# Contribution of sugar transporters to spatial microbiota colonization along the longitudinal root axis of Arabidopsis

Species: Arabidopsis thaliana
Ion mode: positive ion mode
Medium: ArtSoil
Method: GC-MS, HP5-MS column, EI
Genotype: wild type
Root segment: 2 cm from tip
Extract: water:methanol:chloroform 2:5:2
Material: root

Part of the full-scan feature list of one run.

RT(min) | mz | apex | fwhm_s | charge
14.63 | 268.110 | 3.0e3 | 2 | -
14.63 | 210.089 | 3.0e3 | 2 | -
14.63 | 246.102 | 3.0e3 | 2 | -
14.63 | 308.145 | 3.0e3 | 2 | -
14.63 | 243.099 | 2.9e3 | 2 | -
14.63 | 72.038 | 2.8e3 | 2 | -
14.63 | 186.087 | 2.6e3 | 2 | -
14.67 | 174.108 | 3.3e3 | 2 | -
14.67 | 131.081 | 3.4e3 | 2 | 1
14.67 | 244.081 | 2.6e3 | 2 | -
14.68 | 156.115 | 3.7e3 | 2 | -
14.69 | 205.100 | 1.6e4 | 3 | -
14.69 | 273.107 | 4.0e3 | 2 | -
14.70 | 303.111 | 3.0e3 | 2 | -
14.71 | 206.096 | 4.5e3 | 1 | -
14.71 | 189.073 | 1.1e4 | 1 | 1
14.71 | 305.133 | 4.4e3 | 2 | 1
14.71 | 241.069 | 3.5e3 | 2 | -
14.71 | 232.090 | 3.3e3 | 2 | -
14.71 | 134.041 | 3.3e3 | 2 | -
14.71 | 203.086 | 3.2e3 | 2 | -
14.71 | 271.108 | 2.8e3 | 1 | -
14.71 | 192.086 | 2.6e3 | 2 | -
14.71 | 231.089 | 2.3e3 | 2 | -
14.71 | 226.045 | 2.3e3 | 2 | -
14.71 | 317.132 | 2.2e3 | 1 | -
14.71 | 126.015 | 2.1e3 | 13 | -
14.71 | 155.050 | 2.0e3 | 2 | -
14.72 | 191.086 | 1.4e4 | 2 | -
14.72 | 361.158 | 1.0e4 | 1 | 1
14.72 | 129.067 | 7.4e3 | 2 | -
14.72 | 450.198 | 7.3e3 | 2 | 1
14.72 | 219.098 | 6.5e3 | 2 | 1
14.72 | 78.025 | 5.4e3 | 32 | -
14.72 | 333.161 | 5.3e3 | 1 | 1
14.72 | 243.110 | 5.1e3 | 1 | -
14.72 | 169.063 | 5.0e3 | 1 | -
14.72 | 133.012 | 4.5e3 | 3 | -
14.72 | 172.077 | 4.4e3 | 1 | -
14.72 | 467.200 | 3.9e3 | 2 | 1
14.72 | 319.146 | 3.9e3 | 2 | 1
14.72 | 331.145 | 3.9e3 | 2 | -
14.72 | 143.050 | 3.5e3 | 2 | -
14.72 | 228.060 | 3.4e3 | 1 | -
14.72 | 127.022 | 2.8e3 | 9 | -
14.72 | 259.110 | 2.8e3 | 1 | -
14.72 | 345.127 | 2.5e3 | 2 | -
14.72 | 157.064 | 2.5e3 | 3 | -
14.72 | 233.094 | 2.2e3 | 1 | -
14.72 | 221.081 | 2.2e3 | 3 | -
14.72 | 257.097 | 3.1e3 | 2 | -
14.72 | 332.152 | 2.3e3 | 2 | -
14.72 | 81.031 | 2.0e3 | 2 | -
14.75 | 299.231 | 1.0e4 | 2 | -
14.75 | 129.034 | 7.5e3 | 4 | -
14.77 | 324.146 | 2.0e3 | 1 | 1
14.78 | 129.067 | 1.2e4 | 2 | -
14.78 | 89.039 | 5.6e3 | 2 | 1
14.78 | 291.118 | 2.6e3 | 2 | -
14.78 | 191.083 | 2.4e3 | 2 | -
14.78 | 157.064 | 1.6e4 | 2 | 1
14.78 | 160.074 | 1.2e4 | 2 | 1
14.78 | 103.054 | 8.8e3 | 2 | 1
14.78 | 189.071 | 5.9e3 | 2 | -
14.78 | 201.097 | 3.6e3 | 2 | -
14.78 | 305.133 | 2.7e3 | 2 | -
14.78 | 100.053 | 2.4e3 | 3 | -
14.78 | 277.138 | 2.2e3 | 2 | -
14.78 | 229.101 | 5.7e3 | 2 | -
14.78 | 130.067 | 2.8e3 | 2 | -
14.78 | 105.068 | 2.6e3 | 2 | -
14.78 | 233.118 | 2.3e3 | 2 | -
14.78 | 307.146 | 2.1e3 | 2 | -
14.81 | 281.043 | 2.2e3 | 7 | -
14.82 | 218.097 | 7.2e3 | 2 | 1
14.83 | 333.128 | 2.2e3 | 2 | -
14.84 | 299.267 | 2.5e3 | 2 | 1
14.88 | 355.060 | 2.4e3 | 2 | -
14.88 | 244.081 | 6.4e3 | 2 | -
14.88 | 221.079 | 6.2e3 | 2 | 1
14.88 | 320.306 | 2.3e3 | 2 | -
14.89 | 204.093 | 1.5e4 | 2 | -
14.89 | 229.101 | 1.2e4 | 2 | -
14.89 | 331.148 | 1.1e4 | 2 | 1
14.89 | 305.133 | 9.1e3 | 2 | -
14.89 | 133.010 | 6.3e3 | 2 | -
14.89 | 230.104 | 3.7e3 | 2 | -
14.89 | 259.108 | 3.0e3 | 3 | -
14.89 | 150.049 | 2.7e3 | 2 | -
14.89 | 101.037 | 2.2e3 | 2 | -
14.89 | 103.054 | 1.7e4 | 2 | 1
14.89 | 189.071 | 1.5e4 | 2 | 1
14.89 | 191.086 | 1.3e4 | 2 | 1
14.89 | 133.044 | 8.0e3 | 2 | -
14.89 | 345.163 | 7.9e3 | 2 | 1
14.89 | 89.039 | 7.2e3 | 2 | 1
14.89 | 129.032 | 6.9e3 | 2 | -
14.89 | 421.193 | 6.7e3 | 2 | 1
14.89 | 231.113 | 6.0e3 | 2 | -
14.89 | 255.116 | 4.8e3 | 2 | -
